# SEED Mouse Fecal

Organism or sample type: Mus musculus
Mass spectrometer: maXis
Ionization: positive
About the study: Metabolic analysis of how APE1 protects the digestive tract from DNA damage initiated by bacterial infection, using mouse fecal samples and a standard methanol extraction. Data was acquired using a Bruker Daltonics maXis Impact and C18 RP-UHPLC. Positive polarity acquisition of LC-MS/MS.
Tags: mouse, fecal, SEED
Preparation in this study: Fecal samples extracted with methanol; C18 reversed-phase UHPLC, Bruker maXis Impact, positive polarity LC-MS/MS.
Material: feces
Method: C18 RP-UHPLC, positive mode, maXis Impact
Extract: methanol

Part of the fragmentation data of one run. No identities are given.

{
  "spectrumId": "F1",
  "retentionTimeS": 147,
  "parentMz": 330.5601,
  "mass": [84.0811,130.0856,144.0436,162.0545,163.0584,174.0215,184.0072,190.0494,192.0327,200.0024,202.0169,220.0281,238.0371,246.0066,256.0500,264.0175,268.1902,282.0286],
  "int": [0.085,0.055,0.066,1.000,0.109,0.048,0.044,0.057,0.045,0.047,0.166,0.075,0.078,0.183,0.043,0.228,0.107,0.191]
}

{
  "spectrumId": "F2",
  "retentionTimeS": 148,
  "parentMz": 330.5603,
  "mass": [84.0806,134.0605,144.0446,162.0543,163.0583,174.0228,190.0497,202.0175,206.0125,210.0434,220.0283,229.1546,238.0375,246.0071,256.0480,264.0173,268.1909,282.0280],
  "int": [0.029,0.032,0.052,1.000,0.082,0.029,0.066,0.167,0.035,0.035,0.070,0.051,0.061,0.194,0.048,0.184,0.034,0.197]
}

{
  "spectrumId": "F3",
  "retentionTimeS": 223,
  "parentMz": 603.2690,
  "mass": [86.0978,116.0704,120.0816,145.0281,177.0545,178.0580,187.1439,213.0874,215.1384,227.0607,229.1551,231.0978,245.0708,263.0805,263.1397,265.1543,415.1647,427.2065],
  "int": [0.057,0.049,0.074,0.126,1.000,0.128,0.066,0.061,0.076,0.051,0.088,0.061,0.098,0.088,0.090,0.099,0.167,0.060]
}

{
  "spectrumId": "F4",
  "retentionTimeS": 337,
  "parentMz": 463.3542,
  "mass": [95.0885,110.0692,121.1009,123.0413,123.1141,145.1036,161.1328,180.1021,189.1297,276.1922,290.2115,345.1689,351.1735,445.3391,446.3433,461.2512,461.3443,463.3543],
  "int": [0.092,0.045,0.065,0.079,0.046,0.062,0.052,0.059,0.049,0.049,0.058,0.046,0.046,0.115,0.049,0.052,0.096,1.000]
}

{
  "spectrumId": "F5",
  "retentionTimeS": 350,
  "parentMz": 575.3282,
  "mass": [124.1107,158.0956,172.1172,229.1523,271.1803,272.1843,299.1771,300.1789,319.1866,320.1882,335.2204,347.1793,412.2570,413.2643,572.3654,573.3048,573.3422,575.3240],
  "int": [0.053,0.088,0.133,0.121,1.000,0.240,0.512,0.091,0.235,0.047,0.048,0.090,0.085,0.051,0.043,0.044,0.052,0.126]
}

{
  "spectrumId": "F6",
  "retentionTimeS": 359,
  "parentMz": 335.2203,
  "mass": [79.0550,93.0704,123.0799,135.1159,149.0980,151.0752,157.0905,277.1035,277.1376,294.2443,333.2059,335.2188],
  "int": [0.060,0.051,0.069,0.078,0.063,0.147,0.048,0.049,0.050,0.051,0.062,1.000]
}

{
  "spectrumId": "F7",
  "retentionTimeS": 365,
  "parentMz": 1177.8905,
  "mass": [339.2696,357.2800,358.2834,359.2865,375.2904,376.2941,767.5847,785.5952,786.5987],
  "int": [0.062,1.000,0.263,0.032,0.171,0.046,0.025,0.125,0.070]
}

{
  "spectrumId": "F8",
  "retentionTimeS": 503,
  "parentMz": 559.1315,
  "mass": [123.0421,123.1149,181.0837,184.8882,195.0993,197.0808,211.0964,225.0628,237.1065,238.1088,253.1085,255.1216,301.0529,311.1452,313.1631,557.3618,557.4122,559.1328],
  "int": [0.221,0.066,0.087,0.076,0.113,0.098,0.050,0.066,0.077,0.047,0.054,0.073,0.055,0.078,0.078,0.194,0.139,1.000]
}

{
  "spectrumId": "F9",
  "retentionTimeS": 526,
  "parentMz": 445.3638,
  "mass": [123.0410,137.0555,179.0638,181.0833,183.0639,184.8871,193.0836,195.0983,197.0769,209.0764,223.0903,237.1092,237.1465,255.1202,312.1478,443.2415,443.3468,445.3642],
  "int": [0.149,0.040,0.030,0.109,0.045,0.032,0.044,0.029,0.050,0.037,0.029,0.058,0.028,0.093,0.034,0.033,0.051,1.000]
}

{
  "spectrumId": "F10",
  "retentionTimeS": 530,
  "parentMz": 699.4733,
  "mass": [121.0618,123.0405,123.0785,137.0533,181.0845,193.0814,197.0780,209.0774,297.1304,329.1543,397.1789,651.2121,675.0969,696.3653,697.3533,697.4503,697.6499,699.4755],
  "int": [0.041,0.105,0.026,0.028,0.045,0.044,0.032,0.051,0.027,0.029,0.025,0.031,0.025,0.026,0.040,0.038,0.026,1.000]
}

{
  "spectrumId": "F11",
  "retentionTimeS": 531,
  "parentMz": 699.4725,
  "mass": [121.0596,123.0403,137.0570,181.0821,193.0855,195.0996,197.0740,209.0775,226.9523,237.1086,239.0876,255.1199,267.1201,269.1295,281.1356,697.4362,697.6396,699.4725],
  "int": [0.061,0.119,0.069,0.090,0.055,0.061,0.068,0.088,0.095,0.088,0.060,0.050,0.055,0.050,0.065,0.102,0.053,1.000]
}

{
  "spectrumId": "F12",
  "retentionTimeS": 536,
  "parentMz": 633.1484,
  "mass": [123.0418,137.0560,181.0826,197.0731,226.9512,237.1082,255.1168,295.1523,329.1558,329.2413,357.0716,369.1773,630.0764,630.4159,630.7424,631.4212,631.4553,633.1483],
  "int": [0.078,0.058,0.058,0.038,0.053,0.057,0.065,0.037,0.044,0.051,0.047,0.043,0.083,0.107,0.069,0.054,0.071,1.000]
}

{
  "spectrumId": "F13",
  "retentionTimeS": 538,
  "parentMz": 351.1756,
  "mass": [121.0641,123.0413,163.0683,179.0633,181.0841,193.0821,209.0769,223.0911,235.1307,237.1087,237.1424,263.1243,291.1181,291.1574,293.1297,293.1743,349.1826,351.1805],
  "int": [0.108,0.111,0.062,0.074,0.094,0.090,0.084,0.070,0.080,0.072,0.048,0.053,0.098,0.089,0.081,0.058,1.000,0.146]
}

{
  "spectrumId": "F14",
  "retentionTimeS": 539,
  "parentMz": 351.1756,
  "mass": [97.0632,123.0423,123.1164,148.0862,163.0688,179.0668,181.0802,193.0823,209.0737,233.1141,235.0930,237.1097,291.1162,291.1539,291.2251,293.1310,349.1819,351.1768],
  "int": [0.055,0.059,0.069,0.099,0.054,0.050,0.054,0.148,0.050,0.061,0.061,0.136,0.075,0.070,0.064,0.154,1.000,0.126]
}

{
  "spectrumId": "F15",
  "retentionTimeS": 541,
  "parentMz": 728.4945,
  "mass": [123.0400,133.0834,137.0581,179.0630,181.0840,193.0816,197.0761,209.0807,237.1081,255.1210,267.1198,269.1349,320.8629,369.1876,710.4423,725.4761,726.4603,728.4916],
  "int": [0.043,0.020,0.038,0.023,0.032,0.027,0.037,0.020,0.030,0.023,0.026,0.022,0.030,0.021,0.024,0.023,0.036,1.000]
}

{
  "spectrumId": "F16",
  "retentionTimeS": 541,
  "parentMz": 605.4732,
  "mass": [123.0404,137.0557,153.0515,179.0668,181.0827,193.0805,200.9504,221.1130,249.1074,251.1230,307.2206,321.2400,602.4756,603.2977,603.3998,603.4464,603.4879,605.4738],
  "int": [0.146,0.204,0.109,0.117,0.176,0.106,0.356,0.101,0.113,0.108,0.192,0.122,0.128,0.109,0.098,0.132,0.128,1.000]
}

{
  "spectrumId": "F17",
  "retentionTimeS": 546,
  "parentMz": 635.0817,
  "mass": [123.0403,137.0575,181.0819,195.0976,197.0772,226.8752,226.9486,237.1064,255.1242,283.2611,294.8630,329.1514,335.2189,362.8479,632.5003,633.1451,633.4616,635.0828],
  "int": [0.236,0.140,0.163,0.124,0.238,0.129,0.261,0.097,0.153,0.158,0.191,0.134,0.108,0.111,0.120,0.278,0.150,1.000]
}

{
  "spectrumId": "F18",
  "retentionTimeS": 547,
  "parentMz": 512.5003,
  "mass": [123.0410,137.0552,142.9365,163.0701,165.0496,195.0950,209.0744,228.2359,255.1162,256.2618,257.2662,274.2702,281.1343,283.2608,284.2681,311.2925,510.3382,512.5011],
  "int": [0.099,0.071,0.344,0.070,0.049,0.048,0.088,0.052,0.051,1.000,0.139,0.069,0.051,0.808,0.239,0.084,0.068,0.885]
}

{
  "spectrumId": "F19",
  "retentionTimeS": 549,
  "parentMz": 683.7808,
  "mass": [123.0401,137.0545,165.0468,181.0819,195.0985,196.0696,197.0795,209.0781,237.1081,253.1041,267.1187,269.1344,295.1490,323.1470,385.1761,680.4578,681.4673,683.7817],
  "int": [0.171,0.076,0.054,0.090,0.060,0.053,0.084,0.086,0.112,0.083,0.072,0.060,0.064,0.073,0.062,0.071,0.057,1.000]
}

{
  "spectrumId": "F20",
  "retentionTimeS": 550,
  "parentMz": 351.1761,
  "mass": [123.0412,167.0703,181.0823,193.0826,209.0767,221.1094,223.0954,235.1286,237.1087,277.1385,291.1195,293.1321,307.1505,349.1814,351.1783],
  "int": [0.056,0.045,0.050,0.039,0.053,0.037,0.043,0.054,0.053,0.041,0.045,0.143,0.037,1.000,0.205]
}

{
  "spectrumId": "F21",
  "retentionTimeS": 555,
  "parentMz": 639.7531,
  "mass": [123.0407,137.0553,163.0698,181.0800,184.8873,195.0939,197.0778,200.9547,221.1109,223.0945,237.1053,267.1225,269.1309,283.2621,295.1475,311.2912,337.1656,639.7520],
  "int": [0.131,0.170,0.040,0.088,0.062,0.053,0.066,0.057,0.044,0.052,0.066,0.039,0.040,0.089,0.046,0.081,0.044,1.000]
}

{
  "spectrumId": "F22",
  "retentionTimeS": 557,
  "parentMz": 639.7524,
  "mass": [123.0397,137.0569,177.0839,179.0645,181.0806,191.0657,200.9500,221.1121,235.1308,239.0856,267.1119,283.1128,283.2581,311.2919,313.1605,341.1570,637.3811,639.7530],
  "int": [0.170,0.112,0.057,0.141,0.063,0.058,0.091,0.074,0.064,0.065,0.057,0.066,0.178,0.137,0.068,0.079,0.066,1.000]
}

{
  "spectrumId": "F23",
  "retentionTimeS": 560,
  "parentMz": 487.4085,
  "mass": [121.0619,123.0409,137.0561,158.9604,179.0999,181.0818,193.0827,195.0970,207.0587,209.0769,237.1091,237.1454,255.1169,267.1169,283.1119,485.2665,485.3893,487.4082],
  "int": [0.020,0.052,0.035,0.023,0.021,0.054,0.018,0.018,0.020,0.055,0.020,0.020,0.019,0.020,0.027,0.021,0.107,1.000]
}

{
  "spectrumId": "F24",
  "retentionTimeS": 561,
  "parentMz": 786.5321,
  "mass": [89.0594,123.0409,133.0842,181.0831,195.0985,197.0756,211.0925,237.1102,295.1486,766.1627,766.5000,766.8320,767.1674,783.5116,783.8845,783.9987,784.6988,786.5334],
  "int": [0.010,0.011,0.008,0.014,0.008,0.012,0.007,0.012,0.008,0.030,0.024,0.013,0.014,0.012,0.010,0.008,0.009,1.000]
}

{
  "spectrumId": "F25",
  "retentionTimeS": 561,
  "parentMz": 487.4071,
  "mass": [80.9476,123.0402,124.0447,137.0544,165.0484,181.0820,184.8854,197.0758,209.0766,216.9191,223.0905,237.1062,255.1186,267.1174,485.2756,485.3199,485.3922,487.4077],
  "int": [0.030,0.138,0.029,0.048,0.035,0.039,0.036,0.077,0.067,0.035,0.028,0.041,0.040,0.033,0.039,0.028,0.163,1.000]
}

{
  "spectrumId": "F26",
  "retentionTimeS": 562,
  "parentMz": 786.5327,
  "mass": [123.0395,133.0828,137.0538,179.0712,195.0962,197.0799,209.0766,237.1074,255.1213,310.9256,311.1389,766.1575,766.4987,766.8313,783.5939,783.8629,784.5182,786.5323],
  "int": [0.024,0.012,0.013,0.015,0.015,0.018,0.017,0.020,0.016,0.015,0.012,0.028,0.058,0.036,0.014,0.017,0.016,1.000]
}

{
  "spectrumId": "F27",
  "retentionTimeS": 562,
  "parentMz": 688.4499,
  "mass": [123.0399,137.0560,181.0804,195.0968,197.0777,237.1081,253.1052,311.1411,325.1572,329.1564,369.1883,387.1967,685.3535,685.4323,685.5199,685.6421,686.4335,688.4473],
  "int": [0.121,0.045,0.074,0.063,0.069,0.042,0.042,0.039,0.050,0.064,0.043,0.046,0.070,0.109,0.040,0.038,0.064,1.000]
}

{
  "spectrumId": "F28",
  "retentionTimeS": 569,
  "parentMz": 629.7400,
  "mass": [123.0386,137.0538,181.0786,184.8843,195.0926,197.0734,209.0727,235.1247,237.1055,255.1133,269.1284,311.1387,313.1562,329.1497,627.4837,627.8899,628.1404,629.7394],
  "int": [0.079,0.054,0.054,0.037,0.040,0.086,0.041,0.035,0.047,0.043,0.040,0.044,0.033,0.050,0.061,0.129,0.150,1.000]
}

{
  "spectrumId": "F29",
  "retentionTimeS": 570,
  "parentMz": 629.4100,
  "mass": [123.0388,137.0547,181.0801,184.8854,193.0804,195.0959,197.0737,209.0757,237.1055,253.0996,255.1145,267.1178,311.1415,313.1555,329.1539,627.4850,627.8977,629.4080],
  "int": [0.086,0.075,0.134,0.039,0.086,0.051,0.071,0.055,0.073,0.047,0.052,0.049,0.053,0.040,0.054,0.058,0.052,1.000]
}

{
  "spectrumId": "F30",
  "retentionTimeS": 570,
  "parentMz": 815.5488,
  "mass": [87.0402,123.0401,137.0546,195.0956,197.0746,200.9491,209.0716,221.1057,223.0891,235.1290,237.1043,253.0979,311.1441,805.4951,813.3778,813.5900,813.7081,815.5456],
  "int": [0.005,0.009,0.009,0.009,0.006,0.005,0.006,0.005,0.006,0.008,0.007,0.007,0.006,0.006,0.008,0.007,0.006,1.000]
}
